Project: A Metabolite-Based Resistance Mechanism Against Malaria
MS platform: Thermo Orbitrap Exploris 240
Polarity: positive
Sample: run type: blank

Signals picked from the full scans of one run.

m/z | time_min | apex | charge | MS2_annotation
74.0963 | 0.01 | 4.4e6 | - |
74.0963 | 0.04 | 6.8e6 | - |
98.0710 | 0.06 | 3.8e5 | 1 | C4H8N3+
87.0915 | 0.06 | 3.8e5 | - |
128.1180 | 0.06 | 3.5e5 | - |
124.0867 | 0.06 | 2.6e5 | 1 |
131.0813 | 0.06 | 2.3e5 | - |
126.1023 | 0.06 | 2.0e5 | - |
110.0710 | 0.06 | 1.6e5 | - |
112.0867 | 0.06 | 1.3e5 | - |
86.0792 | 0.06 | 1.2e5 | - |
74.0962 | 0.09 | 9.5e5 | - |
74.0962 | 0.17 | 8.1e5 | - |
85.0758 | 0.28 | 1.3e6 | - |
60.0442 | 0.28 | 7.1e5 | - |
98.0710 | 0.28 | 5.5e5 | - |
124.0866 | 0.28 | 3.1e5 | - |
273.1382 | 0.28 | 1.2e5 | - | C19H17N2+
128.1180 | 0.37 | 2.0e5 | - |
131.0812 | 0.37 | 1.9e5 | - |
87.0914 | 0.37 | 1.9e5 | - |
110.0710 | 0.37 | 1.5e5 | - | C5H8N3+
81.0445 | 0.37 | 1.2e5 | - |
74.0963 | 0.40 | 1.1e6 | - |
74.0962 | 0.51 | 1.1e6 | - |
124.0866 | 0.52 | 2.1e5 | - |
83.0601 | 0.62 | 2.7e5 | - |
131.0812 | 0.66 | 1.7e5 | - |
128.1179 | 0.66 | 1.3e5 | - |
110.0710 | 0.66 | 1.2e5 | - |
87.0914 | 0.66 | 1.2e5 | - |
85.0758 | 0.68 | 9.3e5 | - |
74.0963 | 0.71 | 1.4e6 | - |
708.5101 | 0.71 | 8.0e5 | 1 |
171.1489 | 0.71 | 2.6e5 | - | C9H18N2O [M+H]+
647.4576 | 0.72 | 3.7e5 | 1 |
556.3426 | 0.72 | 2.1e5 | - |
554.1750 | 0.72 | 2.1e5 | 1 |
628.1936 | 0.72 | 1.7e5 | 1 |
530.3466 | 0.74 | 3.2e6 | 1 | C31H48NO6+
680.4789 | 0.74 | 5.5e5 | 1 |
663.4523 | 0.74 | 2.7e5 | 1 |
350.3258 | 0.75 | 1.9e7 | 1 |
502.3155 | 0.75 | 5.6e6 | 1 |
333.2994 | 0.75 | 4.9e6 | 1 |
485.2889 | 0.75 | 3.1e6 | 1 | C29H41O6+
394.3520 | 0.75 | 1.7e6 | 1 | C21H48NO5+
378.3571 | 0.75 | 1.4e6 | 1 |
438.3781 | 0.75 | 6.0e5 | 1 | C23H52NO6+
380.3363 | 0.75 | 5.3e5 | 1 |
507.2707 | 0.75 | 4.5e5 | 1 |
482.4042 | 0.75 | 4.4e5 | 1 |
543.3419 | 0.75 | 4.4e5 | 1 | C31H47N2O6+
364.3415 | 0.75 | 4.3e5 | 1 |
468.3886 | 0.75 | 3.7e5 | 1 |
424.3626 | 0.75 | 3.7e5 | 1 |
523.2447 | 0.75 | 3.6e5 | 1 |
526.4304 | 0.75 | 3.6e5 | 1 |
378.2115 | 0.75 | 3.3e5 | - | C17H32NO8+
686.5721 | 0.75 | 3.2e5 | 1 |
512.4147 | 0.75 | 3.0e5 | 1 |
408.3676 | 0.75 | 2.8e5 | 1 |
529.3261 | 0.75 | 2.6e5 | 1 |
714.6036 | 0.75 | 2.3e5 | - |
570.4564 | 0.75 | 2.1e5 | 1 |
556.4407 | 0.75 | 2.0e5 | 1 | C28H62NO9+
337.2005 | 0.75 | 1.9e5 | - |
496.4200 | 0.75 | 1.8e5 | 1 |
452.3938 | 0.75 | 1.8e5 | 1 |
540.4459 | 0.75 | 1.6e5 | 1 |
600.4669 | 0.75 | 1.5e5 | 1 |
388.2687 | 0.75 | 1.3e5 | - |
614.4824 | 0.75 | 1.3e5 | - |
644.4930 | 0.75 | 1.2e5 | - |
482.3679 | 0.75 | 1.1e5 | - |
336.3103 | 0.77 | 2.0e6 | 1 |
60.0442 | 0.77 | 8.8e5 | - |
319.2838 | 0.77 | 7.0e5 | 1 | Triethylene Glycol Monododecyl Ether, C18H38O4 [M+H]+
273.2209 | 0.77 | 3.9e5 | 1 |
355.2814 | 0.77 | 3.3e5 | 1 |
308.2790 | 0.77 | 3.2e5 | - |
322.2946 | 0.77 | 3.0e5 | - |
348.3103 | 0.77 | 2.9e5 | - |
371.2550 | 0.77 | 2.8e5 | 1 |
377.3255 | 0.77 | 2.5e5 | 1 |
390.3207 | 0.77 | 2.2e5 | - |
151.0962 | 0.77 | 2.2e5 | - |
289.2732 | 0.77 | 2.1e5 | 1 |
306.2998 | 0.77 | 1.9e5 | - |
395.2761 | 0.77 | 1.7e5 | - |
366.3206 | 0.77 | 1.7e5 | - |
691.5276 | 0.77 | 1.6e5 | - |
300.2892 | 0.77 | 1.3e5 | - |
352.3052 | 0.77 | 1.2e5 | - |
518.3101 | 0.77 | 1.1e5 | - |
554.5494 | 0.79 | 1.5e6 | 1 | C35H72NO3+
526.5183 | 0.79 | 9.5e5 | 1 | C33H68NO3+
316.2840 | 0.79 | 6.4e5 | 1 | C18H38NO3+
548.4662 | 0.79 | 6.2e5 | 1 | C34H62NO4+
98.0710 | 0.79 | 3.8e5 | - |
287.2000 | 0.79 | 3.5e5 | 1 |
564.4610 | 0.79 | 3.2e5 | 1 |
305.2681 | 0.79 | 3.0e5 | - |
364.1960 | 0.79 | 3.0e5 | - |
582.5807 | 0.79 | 2.9e5 | 1 |
289.2157 | 0.79 | 2.8e5 | - |
305.2105 | 0.79 | 2.2e5 | 1 |
500.3784 | 0.79 | 2.2e5 | 1 |
124.0867 | 0.79 | 1.9e5 | - |
294.2270 | 0.79 | 1.9e5 | - |
372.2738 | 0.79 | 1.8e5 | - |
321.2055 | 0.79 | 1.8e5 | - |
291.2525 | 0.79 | 1.7e5 | - |
272.2580 | 0.79 | 1.7e5 | - |
442.3158 | 0.79 | 1.6e5 | - |
344.3153 | 0.79 | 1.5e5 | - | C20H42NO3+
543.2785 | 0.79 | 1.5e5 | - |
427.3020 | 0.79 | 1.5e5 | - |
296.2579 | 0.79 | 1.4e5 | - |
358.2581 | 0.79 | 1.4e5 | - |
171.1376 | 0.79 | 1.3e5 | - |
303.1948 | 0.79 | 1.3e5 | - |
271.1688 | 0.79 | 1.3e5 | - |
277.2004 | 0.79 | 1.3e5 | - |
356.2426 | 0.79 | 1.2e5 | - |
271.2052 | 0.79 | 1.2e5 | - |
303.2313 | 0.79 | 1.2e5 | - |
327.2522 | 0.79 | 1.2e5 | - |
422.3469 | 0.79 | 1.1e5 | - |
442.3366 | 0.80 | 7.3e5 | 1 |
404.2060 | 0.80 | 3.8e5 | - | C22H30NO6+
414.3934 | 0.80 | 3.1e5 | - | C25H52NO3+
432.2372 | 0.80 | 2.9e5 | 1 |
387.1794 | 0.80 | 2.4e5 | - |
344.2425 | 0.80 | 1.8e5 | - |
384.2949 | 0.82 | 4.5e5 | 1 |
228.1954 | 0.82 | 3.0e5 | - | C13H26NO2+
298.3462 | 0.82 | 2.7e5 | 1 | C20H44N+
404.2271 | 0.82 | 1.9e5 | - |
342.3723 | 0.82 | 1.6e5 | - |
330.2269 | 0.82 | 1.4e5 | - |
288.1378 | 0.82 | 1.3e5 | - |
85.0758 | 0.83 | 1.5e6 | - |
328.3567 | 0.83 | 6.6e5 | 1 | C21H46NO+
99.0995 | 0.83 | 3.8e5 | - |
372.3465 | 0.83 | 2.3e5 | 1 |
87.0914 | 0.83 | 2.3e5 | - |
182.1535 | 0.83 | 1.8e5 | - |
131.0812 | 0.83 | 1.6e5 | - |
367.2681 | 0.83 | 1.3e5 | - |
300.3255 | 0.85 | 1.9e6 | 1 | C19H42NO+
80.0493 | 0.85 | 6.4e5 | - |
309.2267 | 0.85 | 5.1e5 | - |
298.3100 | 0.85 | 2.5e5 | - |
358.3310 | 0.85 | 2.3e5 | - |
244.1903 | 0.85 | 1.7e5 | - |
326.2530 | 0.85 | 1.7e5 | - |
226.1798 | 0.85 | 1.5e5 | - |
302.1956 | 0.85 | 1.5e5 | - |
314.3411 | 0.85 | 1.4e5 | - |
306.2553 | 0.85 | 1.3e5 | - |
256.2995 | 0.85 | 1.2e5 | - | C17H38N+
330.2997 | 0.86 | 6.1e5 | 1 | C19H40NO3+
242.2839 | 0.86 | 2.4e5 | - |
330.3361 | 0.86 | 1.4e5 | - | C20H44NO2+
314.3048 | 0.88 | 2.2e6 | 1 | C19H40NO2+
251.1849 | 0.88 | 1.5e6 | - | C12H27O5+
270.2787 | 0.88 | 9.9e5 | 1 | C17H36NO+
228.2682 | 0.88 | 2.3e5 | - |
328.1959 | 0.88 | 1.8e5 | - |
325.2478 | 0.88 | 1.7e5 | - |
98.0962 | 0.89 | 6.5e6 | 1 | C6H12N+
214.2526 | 0.89 | 2.7e6 | - |
344.3517 | 0.89 | 4.2e5 | 1 |
342.2115 | 0.89 | 2.0e5 | - |
268.1751 | 0.89 | 1.8e5 | - |
316.3203 | 0.91 | 2.4e8 | 1 | C19H42NO2+
272.2944 | 0.91 | 5.9e6 | 1 |
286.2736 | 0.91 | 5.8e6 | 1 | C17H36NO2+
332.3153 | 0.91 | 3.3e6 | 1 |
360.3465 | 0.91 | 2.5e6 | 1 |
360.3273 | 0.91 | 1.9e6 | 1 |
258.2788 | 0.91 | 1.3e6 | - |
317.3187 | 0.91 | 1.2e6 | - |
289.2879 | 0.91 | 6.1e5 | - |
79.0806 | 0.91 | 4.7e5 | - |
359.3310 | 0.91 | 3.8e5 | - |
82.0649 | 0.91 | 3.3e5 | - |
314.2170 | 0.91 | 3.0e5 | - |
230.2474 | 0.91 | 2.6e5 | - |
402.3569 | 0.91 | 2.4e5 | - |
71.0843 | 0.91 | 1.7e5 | - |
423.2743 | 0.91 | 1.7e5 | - |
116.1068 | 0.91 | 1.2e5 | - | C6H14NO+
288.2892 | 0.92 | 2.1e8 | 1 |
300.2011 | 0.92 | 5.3e7 | 1 |
344.2273 | 0.92 | 2.2e7 | - | C14H30O8 [M+NH4]+
256.1751 | 0.92 | 1.1e7 | - |
244.2631 | 0.92 | 9.2e6 | 1 | C15H34NO+
388.2535 | 0.92 | 3.2e6 | - |
